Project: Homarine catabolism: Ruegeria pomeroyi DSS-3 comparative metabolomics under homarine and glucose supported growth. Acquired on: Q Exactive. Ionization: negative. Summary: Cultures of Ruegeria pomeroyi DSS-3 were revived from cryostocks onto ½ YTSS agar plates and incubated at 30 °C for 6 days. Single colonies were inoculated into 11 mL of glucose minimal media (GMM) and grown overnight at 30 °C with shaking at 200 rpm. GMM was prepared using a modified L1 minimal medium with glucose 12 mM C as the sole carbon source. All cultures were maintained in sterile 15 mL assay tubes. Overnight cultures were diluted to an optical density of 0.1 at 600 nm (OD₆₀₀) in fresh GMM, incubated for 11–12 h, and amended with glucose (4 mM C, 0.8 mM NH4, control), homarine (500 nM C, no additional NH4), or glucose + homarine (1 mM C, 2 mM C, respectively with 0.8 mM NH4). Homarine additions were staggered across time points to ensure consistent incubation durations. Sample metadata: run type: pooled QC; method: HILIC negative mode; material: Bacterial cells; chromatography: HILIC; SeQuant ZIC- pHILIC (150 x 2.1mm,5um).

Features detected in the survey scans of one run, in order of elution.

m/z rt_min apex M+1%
163.0616 10.97 8.5e4 -
148.0506 10.97 7.8e4 -
133.0508 10.97 7.5e4 -
91.0579 10.98 2.1e5 -
214.0799 10.99 8.7e4 -
167.0429 10.99 2.6e5 6
88.0391 11.00 1.1e5 -
92.0242 11.00 1.0e5 -
75.0075 11.01 3.6e5 -
91.0579 11.01 2.6e5 -
61.0174 11.03 1.2e5 -
161.0447 11.03 6.3e4 -
242.0514 11.04 6.7e4 -
61.0165 11.05 2.2e5 -
128.0341 11.05 2.4e5 -
346.0556 11.05 9.3e4 -
146.0578 11.05 5.5e4 -
61.0171 11.06 2.0e5 -
352.0442 11.06 9.3e4 -
66.0084 11.07 5.6e4 -
75.0075 11.09 3.3e5 -
118.9257 11.09 6.8e4 -
71.0125 11.11 6.0e4 -
235.9532 11.12 3.4e5 -
61.0164 11.12 1.7e5 -
194.9392 11.12 9.0e4 -
61.0167 11.12 1.7e5 -
102.0548 11.13 3.4e5 -
117.9275 11.14 2.6e5 10
122.0347 11.14 6.4e4 -
350.8604 11.15 6.6e4 -
75.0075 11.16 3.3e5 -
61.0172 11.16 1.1e5 -
61.0164 11.17 1.2e5 -
188.0557 11.18 3.2e5 12
662.1017 11.19 2.6e5 29
107.0351 11.20 3.5e5 -
121.0395 11.20 5.7e4 -
145.0510 11.20 1.2e5 -
92.0242 11.20 1.2e5 -
114.9329 11.21 1.2e5 -
107.0432 11.21 7.2e4 -
118.0398 11.21 7.8e4 -
130.0400 11.21 6.4e4 -
61.0165 11.22 1.5e5 -
61.0171 11.23 2.8e5 -
98.0235 11.26 1.4e5 -
272.8831 11.26 3.4e5 -
133.0508 11.27 9.9e4 -
171.0666 11.27 6.2e4 -
82.0285 11.27 1.7e5 -
65.0132 11.27 1.5e5 -
145.0510 11.27 1.4e5 -
92.0241 11.27 1.3e5 -
86.0235 11.27 1.3e5 -
136.0506 11.27 1.1e5 -
134.0349 11.27 9.4e4 -
123.0552 11.27 9.1e4 -
65.9973 11.27 8.9e4 -
163.0615 11.27 7.4e4 -
66.0085 11.27 7.2e4 -
138.0662 11.27 6.3e4 -
196.9028 11.28 1.2e5 -
273.8830 11.29 8.1e4 -
61.0164 11.29 2.0e5 -
61.0170 11.30 2.6e5 -
118.0399 11.30 1.1e5 -
61.0023 11.30 9.5e4 -
130.0400 11.30 7.8e4 -
99.0187 11.30 7.2e4 -
147.0665 11.30 6.1e4 -
214.0800 11.30 8.2e4 -
231.0982 11.31 6.4e4 -
93.0333 11.32 8.8e4 -
248.9730 11.32 7.6e4 -
192.9107 11.32 1.4e5 -
181.0134 11.32 1.2e5 -
100.9323 11.33 7.9e4 -
214.0812 11.34 9.5e4 -
108.0191 11.34 5.5e4 -
147.0664 11.35 6.3e4 -
61.0173 11.37 2.5e5 -
146.1391 11.37 7.4e4 -
88.0027 11.37 7.0e4 -
91.0208 11.38 7.5e4 -
201.9807 11.38 1.5e5 -
246.9711 11.38 6.3e4 -
65.9973 11.39 8.6e4 -
132.0556 11.40 3.2e5 -
145.0510 11.40 1.7e5 -
131.0352 11.40 1.2e5 -
484.1157 11.40 5.9e4 -
130.0400 11.40 9.0e4 -
107.0432 11.40 7.9e4 -
84.0078 11.40 6.2e4 -
61.9959 11.40 3.3e5 -
68.0129 11.41 1.6e5 -
65.0132 11.41 1.6e5 -
122.0348 11.41 1.1e5 -
134.0349 11.41 1.1e5 -
163.0615 11.41 1.0e5 -
100.0391 11.41 9.3e4 -
205.1592 11.41 9.1e4 -
124.0505 11.41 8.2e4 -
66.0085 11.41 6.2e4 -
97.0394 11.41 6.0e4 -
61.0359 11.42 1.1e5 -
78.9656 11.42 1.0e5 -
331.0550 11.42 9.8e4 -
397.9881 11.42 2.2e5 -
61.0006 11.43 1.9e5 -
61.1154 11.43 1.0e5 -
74.0235 11.43 8.5e4 -
104.0341 11.43 7.5e4 -
92.0493 11.43 6.2e4 -
146.5032 11.43 5.9e4 -
145.5886 11.43 5.7e4 -
171.1380 11.43 5.6e4 -
115.0752 11.43 1.1e5 -
184.0010 11.43 9.7e4 -
73.0282 11.43 9.0e4 -
101.0595 11.43 8.0e4 -
123.9009 11.43 7.4e4 -
293.0989 11.43 1.4e5 -
100.9323 11.43 1.2e5 -
227.9601 11.43 7.7e4 -
61.0013 11.44 1.6e5 -
147.0418 11.45 2.7e5 -
111.0551 11.45 8.9e4 -
379.9776 11.45 6.2e4 -
125.0345 11.45 5.9e4 -
61.0358 11.45 7.5e4 -
101.0232 11.46 1.7e5 -
61.0174 11.46 1.6e5 -
145.9516 11.46 1.6e5 -
146.1368 11.46 1.0e5 -
100.9448 11.46 8.6e4 -
169.0302 11.46 7.6e4 -
115.9195 11.46 7.5e4 -
61.0169 11.47 3.1e5 -
121.0508 11.47 1.3e5 -
150.0662 11.47 1.2e5 -
157.0508 11.47 1.0e5 -
159.0666 11.47 8.3e4 -
175.0616 11.47 6.9e4 -
129.0182 11.47 1.3e5 -
184.9700 11.47 5.7e4 -
98.0235 11.47 3.1e5 -
214.0812 11.47 9.9e4 -
85.0282 11.48 9.1e4 -
96.9588 11.48 7.7e4 -
61.0165 11.48 2.9e5 -
82.0398 11.48 1.7e5 -
357.1336 11.48 6.5e4 -
105.9881 11.49 1.0e5 -
77.9683 11.49 1.2e5 -
321.0115 11.49 5.9e4 -
475.9652 11.49 7.3e4 -
88.9867 11.50 6.0e4 -
337.0628 11.51 1.7e5 -
98.9478 11.51 2.3e5 -
96.9835 11.51 1.3e5 -
131.0353 11.52 6.8e4 -
61.0166 11.55 3.2e5 -
66.0085 11.55 6.3e4 -
237.1241 11.56 5.9e4 -
61.0169 11.57 1.9e5 -
217.0824 11.57 9.0e4 -
359.0450 11.58 5.6e4 -
61.0169 11.59 9.9e4 -
98.9478 11.61 1.9e5 -
131.0352 11.61 7.6e4 -
91.0289 11.61 2.7e5 -
114.9329 11.62 1.2e5 -
61.0006 11.63 9.2e4 -
131.0353 11.63 6.2e4 -
75.0075 11.65 3.1e5 -
117.9274 11.66 2.2e5 -
61.0167 11.66 9.9e4 -
118.9257 11.68 7.0e4 -
208.9340 11.70 5.9e4 -
61.0166 11.71 2.1e5 -
131.0353 11.72 7.8e4 -
343.9946 11.74 3.0e5 -
75.0075 11.75 3.0e5 -
61.0167 11.77 1.7e5 -
500.2022 11.79 7.1e4 -
74.0235 11.82 7.5e4 -
115.0388 11.82 3.6e5 -
61.0166 11.82 2.2e5 -
142.0499 11.82 1.2e5 -
61.0170 11.83 1.4e5 -
75.0075 11.85 2.7e5 -
75.0075 11.87 3.1e5 -
352.1457 11.87 2.3e5 -
117.9275 11.87 2.1e5 -
375.1309 11.87 1.0e5 -
389.1258 11.87 6.2e4 -
399.1544 11.87 5.7e4 -
415.1413 11.88 7.1e4 -
61.0172 11.88 6.8e4 -
486.1864 11.89 1.1e5 -
88.0391 11.90 1.7e5 -
471.0846 11.91 8.4e4 -
132.0556 11.92 2.5e5 -
122.0348 11.92 7.9e4 -
147.0288 11.96 3.3e5 -
107.0357 11.96 1.3e5 -
61.0165 11.97 9.7e4 -
174.0399 11.98 7.8e4 -
61.0166 11.99 1.8e5 -
61.0188 12.00 6.5e4 -
61.0169 12.00 2.0e5 -
131.0352 12.01 1.3e5 -
61.0007 12.01 1.1e5 -
157.0509 12.01 9.8e4 -
122.0348 12.01 9.0e4 -
186.0776 12.01 7.2e4 -
112.9844 12.01 1.4e5 -
91.0289 12.02 2.5e5 -
115.0752 12.02 9.3e4 -
173.9566 12.03 3.1e5 -
68.0129 12.03 1.3e5 -
214.0811 12.03 8.2e4 -
155.9460 12.03 1.1e5 -
117.0181 12.04 2.6e5 -
75.0075 12.05 3.0e5 -
174.9538 12.05 2.0e5 -
313.9309 12.06 2.6e5 -
274.1044 12.06 2.4e5 13
171.0055 12.06 7.2e4 -
65.9973 12.06 6.2e4 -
91.0208 12.08 7.8e4 -
310.9019 12.10 2.4e5 -
194.9392 12.10 1.9e5 -
98.9478 12.10 1.8e5 -
61.0011 12.10 7.4e4 -
391.9082 12.11 6.3e4 -
61.0164 12.11 1.4e5 -
122.0347 12.12 7.3e4 -
61.0171 12.13 1.9e5 -
233.9237 12.13 6.9e4 -
120.0369 12.13 6.5e4 -
75.0075 12.14 2.8e5 -
61.1154 12.14 5.6e4 -
122.0466 12.15 1.6e5 -
61.0174 12.15 1.3e5 -
156.9431 12.15 7.7e4 -
77.0533 12.16 1.9e5 -
122.0347 12.16 8.0e4 -
102.0263 12.16 6.7e4 -
292.8914 12.17 1.6e5 -
91.0289 12.18 2.3e5 -
92.0242 12.18 1.4e5 -
61.0165 12.19 1.9e5 -
66.0085 12.19 7.9e4 -
122.0348 12.19 5.8e4 -
61.0172 12.20 2.2e5 -
73.0282 12.20 1.3e5 -
93.0333 12.20 7.3e4 -
61.0007 12.22 9.8e4 -
136.9903 12.24 1.9e5 -
61.0163 12.25 1.1e5 -
61.0169 12.27 9.6e4 -
75.0075 12.28 2.4e5 -
75.0075 12.30 2.9e5 -
122.0348 12.30 1.0e5 -
61.0168 12.32 9.0e4 -
61.0006 12.35 8.8e4 -
214.0812 12.35 6.5e4 -
96.9762 12.36 3.4e5 -
91.0289 12.36 2.9e5 -
145.0509 12.36 2.3e5 -
130.0399 12.36 1.1e5 -
162.0664 12.36 7.5e4 -
189.0775 12.36 7.1e4 -
75.0075 12.38 2.8e5 -
61.0165 12.38 1.4e5 -
136.0505 12.39 1.3e5 -
95.0238 12.39 7.2e4 -
61.0169 12.39 1.8e5 -
107.0238 12.39 7.2e4 -
138.0662 12.39 6.5e4 -
123.0552 12.39 9.6e4 -
99.0187 12.39 7.3e4 -
61.0175 12.40 9.8e4 -
98.9478 12.41 1.6e5 -
275.1249 12.41 1.7e5 -
134.8935 12.41 1.1e5 -
96.9761 12.43 3.1e5 -
98.0235 12.43 1.3e5 -
110.0347 12.43 1.0e5 -
122.0347 12.43 7.8e4 -
133.0131 12.44 1.8e5 -
61.0010 12.44 6.6e4 -
61.0167 12.44 2.2e5 -
90.9701 12.44 1.6e5 -
96.9761 12.47 3.2e5 -
75.0075 12.48 2.3e5 -
61.0164 12.48 1.0e5 -
128.0341 12.48 2.6e5 -
102.0548 12.48 2.6e5 -
98.9478 12.48 2.5e5 -
121.0508 12.48 2.1e5 -
133.0508 12.48 1.6e5 -
61.0167 12.48 1.6e5 -
131.0353 12.48 1.4e5 -
148.0506 12.48 1.4e5 -
120.0555 12.48 1.4e5 -
105.0445 12.48 1.4e5 -
157.0509 12.48 1.3e5 -
134.0349 12.48 1.3e5 -
208.9340 12.48 1.2e5 -
96.9588 12.48 1.2e5 -
122.0347 12.48 1.1e5 -
147.0666 12.48 1.0e5 -
150.0663 12.48 1.0e5 -
163.0616 12.48 9.9e4 -
159.0667 12.48 8.5e4 -
100.9449 12.48 7.7e4 -
286.9118 12.48 7.6e4 -
175.0617 12.48 7.1e4 -
186.0777 12.48 6.9e4 -
156.9955 12.48 6.7e4 -
90.0085 12.48 6.3e4 -
96.9761 12.50 3.0e5 -
101.0595 12.50 6.9e4 -
91.0289 12.51 2.3e5 -
133.0131 12.52 2.2e5 -
96.9762 12.54 3.2e5 -
75.0075 12.54 2.4e5 -
214.0813 12.54 7.5e4 -
75.0075 12.56 2.4e5 -
214.0800 12.56 8.9e4 -
160.8410 12.56 3.6e5 -
162.8381 12.56 3.3e5 -
136.8905 12.56 3.2e5 -
208.9340 12.56 3.1e5 -
96.9685 12.56 2.9e5 -
85.9983 12.56 2.8e5 -
66.0085 12.56 2.5e5 -
201.8014 12.56 2.2e5 -
121.0507 12.56 2.0e5 -
128.0341 12.56 1.8e5 -
102.0548 12.56 1.6e5 -
135.8937 12.56 1.4e5 -
118.0398 12.56 1.2e5 -
133.0508 12.56 1.2e5 -
171.0667 12.56 1.1e5 -
210.9311 12.56 1.1e5 -
131.0353 12.56 1.1e5 -
122.0348 12.56 1.1e5 -
98.9655 12.56 9.7e4 -
80.9155 12.56 9.4e4 -
286.9118 12.56 8.7e4 -
389.1257 12.56 8.3e4 -
147.0665 12.56 8.3e4 -
132.8666 12.56 7.0e4 -
121.0432 12.56 6.7e4 -
257.8189 12.56 6.3e4 -
78.9176 12.56 6.0e4 -
132.8991 12.56 5.7e4 -
255.8220 12.56 5.6e4 -
172.0619 12.56 5.5e4 -
112.9980 12.57 6.4e4 -
134.8935 12.59 1.9e5 -
61.0161 12.60 1.1e5 -
61.0167 12.61 2.0e5 -
61.0172 12.62 9.4e4 -
96.9761 12.63 2.9e5 -
75.0075 12.64 2.5e5 -
96.9761 12.66 2.6e5 -
375.1309 12.67 1.5e5 -
61.0006 12.67 8.5e4 -
415.1413 12.68 6.8e4 -
214.0799 12.68 8.0e4 -
471.0847 12.68 7.8e4 20
121.0283 12.70 1.3e5 -
96.9761 12.70 2.8e5 -
96.9762 12.72 2.8e5 -
352.1457 12.72 2.2e5 -
103.0024 12.72 1.7e5 -
214.0813 12.72 8.8e4 -
90.9701 12.72 1.5e5 -
107.0353 12.73 1.9e5 -
61.0006 12.74 8.0e4 -
98.9478 12.74 1.5e5 -
83.0238 12.76 2.6e5 -
75.0075 12.77 2.3e5 -
83.0238 12.77 2.9e5 -
61.0165 12.77 1.5e5 -
66.0084 12.77 8.0e4 -
61.0172 12.78 1.2e5 -
85.9983 12.78 1.1e5 -
115.0752 12.78 9.3e4 -
208.9341 12.78 5.5e4 -
115.0024 12.80 2.5e5 -
107.0351 12.82 3.2e5 -
83.0238 12.82 3.0e5 -
109.0395 12.82 2.8e5 -
